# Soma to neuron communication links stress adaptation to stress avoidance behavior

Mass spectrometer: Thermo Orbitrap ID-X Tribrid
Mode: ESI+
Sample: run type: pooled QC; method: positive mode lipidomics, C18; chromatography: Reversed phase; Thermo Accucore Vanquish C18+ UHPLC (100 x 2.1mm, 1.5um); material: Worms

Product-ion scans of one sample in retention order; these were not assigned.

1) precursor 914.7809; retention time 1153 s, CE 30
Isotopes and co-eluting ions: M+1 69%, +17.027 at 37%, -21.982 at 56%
109.102, int 63
121.101, int 41
287.238, int 76
416.305, int 43
575.505, int 100
611.505, int 57
852.110, int 55

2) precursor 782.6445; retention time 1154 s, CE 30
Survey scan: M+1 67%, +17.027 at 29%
88.112, int 48
95.085, int 61
109.102, int 45
149.132, int 47
167.071, int 100
184.075, int 48

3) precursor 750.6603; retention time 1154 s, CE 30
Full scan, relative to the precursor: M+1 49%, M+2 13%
88.112, int 100

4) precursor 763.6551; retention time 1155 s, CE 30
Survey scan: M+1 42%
102.127, int 100
183.451, int 11
273.072, int 11
393.574, int 10

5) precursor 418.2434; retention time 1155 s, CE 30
74.097, int 24
88.112, int 100
102.128, int 36
131.082, int 22

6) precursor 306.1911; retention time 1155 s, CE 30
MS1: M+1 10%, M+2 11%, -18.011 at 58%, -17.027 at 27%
66.935, int 80
113.060, int 100
124.061, int 100
150.891, int 85
223.024, int 86

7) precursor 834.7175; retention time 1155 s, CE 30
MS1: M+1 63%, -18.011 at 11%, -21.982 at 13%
87.381, int 60
93.318, int 68
204.733, int 70
218.662, int 69
285.305, int 76
549.451, int 100

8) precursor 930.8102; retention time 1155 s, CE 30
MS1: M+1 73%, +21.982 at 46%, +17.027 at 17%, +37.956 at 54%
293.210, int 100

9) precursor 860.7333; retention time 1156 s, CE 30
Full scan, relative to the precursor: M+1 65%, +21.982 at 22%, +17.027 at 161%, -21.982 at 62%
184.074, int 100
243.944, int 31
455.416, int 30
549.500, int 35

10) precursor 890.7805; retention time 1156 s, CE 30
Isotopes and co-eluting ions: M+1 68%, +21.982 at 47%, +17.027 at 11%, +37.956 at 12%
95.086, int 48
107.120, int 32
109.101, int 45
172.215, int 39
184.073, int 62
245.932, int 35
305.336, int 37
573.485, int 63
575.504, int 86
587.501, int 100
589.515, int 37
599.508, int 48
768.630, int 36

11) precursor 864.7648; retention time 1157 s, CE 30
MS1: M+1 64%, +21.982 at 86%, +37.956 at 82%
109.726, int 88
137.808, int 86
549.483, int 100
795.351, int 100

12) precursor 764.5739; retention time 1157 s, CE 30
95.171, int 4
102.128, int 100
109.644, int 5
172.744, int 5
363.312, int 5

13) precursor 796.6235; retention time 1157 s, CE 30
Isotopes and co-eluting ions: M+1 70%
95.085, int 33
119.086, int 32
184.074, int 33
196.061, int 67
252.124, int 52
563.977, int 35
796.629, int 100

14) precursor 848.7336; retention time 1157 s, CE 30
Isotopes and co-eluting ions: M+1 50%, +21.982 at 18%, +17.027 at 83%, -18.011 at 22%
95.085, int 100
117.984, int 77
184.073, int 86
292.943, int 66
549.450, int 75

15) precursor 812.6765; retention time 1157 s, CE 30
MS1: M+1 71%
91.054, int 71
93.070, int 51
95.086, int 95
109.101, int 53
121.101, int 82
135.117, int 100
159.117, int 51
184.074, int 63
197.082, int 65
198.819, int 60
519.444, int 84
587.465, int 52

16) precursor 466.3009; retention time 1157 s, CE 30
88.112, int 100
99.045, int 47
144.999, int 50
154.980, int 48
294.964, int 46

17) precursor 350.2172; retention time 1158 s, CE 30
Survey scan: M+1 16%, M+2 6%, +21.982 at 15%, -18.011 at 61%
123.091, int 93
167.491, int 100

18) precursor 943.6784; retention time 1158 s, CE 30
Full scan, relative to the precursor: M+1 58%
184.074, int 7
287.276, int 8
430.924, int 6
526.572, int 7
641.454, int 29
665.455, int 15
943.683, int 100

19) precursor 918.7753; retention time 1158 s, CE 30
220.558, int 58
293.213, int 100
507.152, int 63

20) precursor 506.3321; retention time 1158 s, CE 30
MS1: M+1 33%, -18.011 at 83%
56.742, int 16
88.112, int 100
163.449, int 14
347.879, int 19
493.236, int 14

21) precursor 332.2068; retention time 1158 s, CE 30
51.143, int 80
58.630, int 93
63.362, int 76
81.184, int 70
84.976, int 88
88.112, int 100

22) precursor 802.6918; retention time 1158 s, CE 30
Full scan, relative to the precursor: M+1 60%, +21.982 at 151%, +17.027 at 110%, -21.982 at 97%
99.992, int 26
112.409, int 30
115.618, int 33
119.819, int 28
123.430, int 32
129.447, int 30
146.640, int 27
184.074, int 100
278.596, int 27
530.458, int 30

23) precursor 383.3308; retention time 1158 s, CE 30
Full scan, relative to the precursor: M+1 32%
50.827, int 16
56.511, int 18
59.165, int 15
73.509, int 17
88.112, int 27
121.688, int 16
209.565, int 16
383.331, int 100

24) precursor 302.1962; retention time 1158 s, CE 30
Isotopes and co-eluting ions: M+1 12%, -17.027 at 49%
56.377, int 96
62.435, int 97
65.239, int 82
104.823, int 97
106.311, int 100

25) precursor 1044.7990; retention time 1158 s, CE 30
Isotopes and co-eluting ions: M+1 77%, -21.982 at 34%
114.883, int 30
310.311, int 60
353.306, int 53
507.424, int 33
620.394, int 31
625.521, int 42
637.517, int 100
724.511, int 32

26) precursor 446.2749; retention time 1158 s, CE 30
74.096, int 15
88.112, int 100
97.971, int 12
102.127, int 22

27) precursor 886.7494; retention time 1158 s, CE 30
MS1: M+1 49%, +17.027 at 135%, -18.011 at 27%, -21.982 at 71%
173.858, int 11
184.073, int 100
240.229, int 11
426.448, int 11
549.490, int 21
821.760, int 13

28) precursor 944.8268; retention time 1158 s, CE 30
131.162, int 65
152.182, int 56
293.210, int 100
310.728, int 65
560.590, int 68
573.510, int 72
744.030, int 74

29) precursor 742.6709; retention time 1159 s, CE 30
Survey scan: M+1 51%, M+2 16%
113.962, int 87
170.899, int 88
256.843, int 100

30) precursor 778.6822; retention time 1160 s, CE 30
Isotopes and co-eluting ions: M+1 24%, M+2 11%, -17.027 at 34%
88.113, int 81
175.236, int 81
184.074, int 100
196.545, int 90
240.618, int 86
772.849, int 90

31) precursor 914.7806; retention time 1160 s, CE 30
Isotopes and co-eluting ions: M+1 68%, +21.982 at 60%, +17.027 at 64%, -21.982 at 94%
184.028, int 39
184.073, int 100
322.848, int 46
446.671, int 47
601.500, int 46

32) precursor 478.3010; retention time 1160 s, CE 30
88.112, int 100

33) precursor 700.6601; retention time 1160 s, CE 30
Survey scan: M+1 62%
75.064, int 79
81.070, int 75
95.086, int 100
123.117, int 74
219.075, int 72
441.385, int 86
575.744, int 69

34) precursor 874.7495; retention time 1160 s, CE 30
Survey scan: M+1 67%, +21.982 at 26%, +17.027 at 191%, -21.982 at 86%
105.069, int 38
106.011, int 37
119.085, int 38
123.117, int 61
184.073, int 100
280.825, int 35
575.478, int 41
669.388, int 43

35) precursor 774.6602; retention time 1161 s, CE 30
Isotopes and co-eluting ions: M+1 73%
95.085, int 75
101.938, int 38
121.102, int 56
126.136, int 47
184.073, int 89
210.771, int 40
475.384, int 56
525.935, int 46
531.445, int 100
562.444, int 51

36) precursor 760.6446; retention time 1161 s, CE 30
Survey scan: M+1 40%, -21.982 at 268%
81.070, int 100
89.060, int 79
93.070, int 56
95.085, int 55
107.085, int 48
111.117, int 58
121.103, int 52
123.116, int 58
133.086, int 76
135.117, int 69
173.016, int 59
184.073, int 93
297.241, int 63
444.112, int 54
503.409, int 85
519.441, int 88

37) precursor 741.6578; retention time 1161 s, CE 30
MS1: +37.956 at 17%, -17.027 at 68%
82.507, int 81
111.402, int 94
500.626, int 100

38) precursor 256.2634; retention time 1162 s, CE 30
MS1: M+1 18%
51.020, int 12
70.384, int 12
75.231, int 17
114.776, int 12
226.699, int 12
256.263, int 100

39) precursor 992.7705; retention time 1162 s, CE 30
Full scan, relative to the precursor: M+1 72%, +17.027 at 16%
287.776, int 100
456.363, int 87
550.645, int 86
558.244, int 86
622.881, int 93

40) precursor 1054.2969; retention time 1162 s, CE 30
149.045, int 55
167.055, int 38
221.084, int 55
225.043, int 58
239.095, int 69
240.096, int 18
281.051, int 33
285.009, int 40
299.062, int 100
300.062, int 32
341.017, int 17
344.976, int 18
355.070, int 94
356.070, int 44
359.028, int 64
360.029, int 27
415.037, int 24
429.089, int 15

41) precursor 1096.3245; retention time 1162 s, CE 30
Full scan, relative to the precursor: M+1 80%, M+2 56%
135.973, int 79
171.298, int 100
446.800, int 86
591.723, int 77

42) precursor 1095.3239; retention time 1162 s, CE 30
356.895, int 50
364.056, int 62
557.649, int 61
593.993, int 55
601.519, int 100

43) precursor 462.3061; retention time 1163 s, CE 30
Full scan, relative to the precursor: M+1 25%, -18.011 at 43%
80.060, int 19
88.112, int 100
102.128, int 44
252.830, int 20

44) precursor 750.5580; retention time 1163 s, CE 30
88.112, int 100
109.101, int 5
506.430, int 7

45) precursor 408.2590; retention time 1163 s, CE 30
86.913, int 75
97.065, int 100
234.120, int 79
236.906, int 79
258.008, int 75
266.016, int 66
362.265, int 69

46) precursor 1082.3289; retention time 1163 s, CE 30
122.888, int 92
126.029, int 100
128.858, int 97
208.010, int 89
239.898, int 92
798.437, int 91

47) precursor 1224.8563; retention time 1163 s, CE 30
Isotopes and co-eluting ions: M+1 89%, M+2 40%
450.338, int 75
459.894, int 75
659.408, int 100

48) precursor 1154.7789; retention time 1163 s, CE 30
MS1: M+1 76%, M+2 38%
133.065, int 100
165.998, int 58
204.104, int 58
419.941, int 68
461.540, int 61

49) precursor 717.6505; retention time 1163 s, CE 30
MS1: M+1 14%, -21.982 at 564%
89.059, int 5
133.086, int 5
246.192, int 4
717.655, int 100

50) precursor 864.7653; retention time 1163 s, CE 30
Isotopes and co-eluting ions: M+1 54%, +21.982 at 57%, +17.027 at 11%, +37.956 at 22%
95.086, int 100
109.101, int 88
123.116, int 86
154.004, int 86
221.776, int 95
328.099, int 73
547.483, int 88
682.856, int 73
806.955, int 71

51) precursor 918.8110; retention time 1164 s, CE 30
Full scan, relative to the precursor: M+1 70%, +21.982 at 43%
155.938, int 69
161.135, int 64
184.074, int 92
207.045, int 71
348.371, int 76
437.902, int 73
575.506, int 86
587.501, int 100
876.039, int 74

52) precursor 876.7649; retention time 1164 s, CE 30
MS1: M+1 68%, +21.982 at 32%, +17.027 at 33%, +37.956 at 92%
93.070, int 76
95.086, int 82
147.116, int 90
184.074, int 83
212.159, int 70
235.820, int 62
242.868, int 66
351.088, int 76
468.794, int 65
561.491, int 76
587.506, int 100
726.958, int 70

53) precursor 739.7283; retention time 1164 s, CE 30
118.039, int 21
197.081, int 100
280.928, int 25

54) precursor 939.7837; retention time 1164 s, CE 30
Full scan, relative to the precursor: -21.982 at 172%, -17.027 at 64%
121.101, int 37
603.534, int 100
645.900, int 41
760.729, int 48

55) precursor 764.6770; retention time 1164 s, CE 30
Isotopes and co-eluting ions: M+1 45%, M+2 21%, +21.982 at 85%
102.127, int 100

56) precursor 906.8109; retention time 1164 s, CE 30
109.101, int 58
133.101, int 54
135.117, int 61
184.072, int 64
242.294, int 55
467.226, int 58
577.526, int 56
603.435, int 60
604.445, int 100
666.459, int 91

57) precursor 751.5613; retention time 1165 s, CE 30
84.637, int 4
88.112, int 100
89.115, int 9
495.142, int 5

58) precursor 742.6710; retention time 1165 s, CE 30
88.113, int 100
110.456, int 72
330.604, int 73
523.631, int 83

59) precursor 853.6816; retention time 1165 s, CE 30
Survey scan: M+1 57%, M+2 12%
165.245, int 77
177.776, int 91
255.565, int 100
440.203, int 100

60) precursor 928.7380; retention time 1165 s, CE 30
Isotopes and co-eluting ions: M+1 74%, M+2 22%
107.085, int 44
109.101, int 65
121.101, int 44
133.101, int 42
173.135, int 40
287.238, int 85
343.266, int 59
419.204, int 46
495.233, int 38
589.519, int 100
599.315, int 40
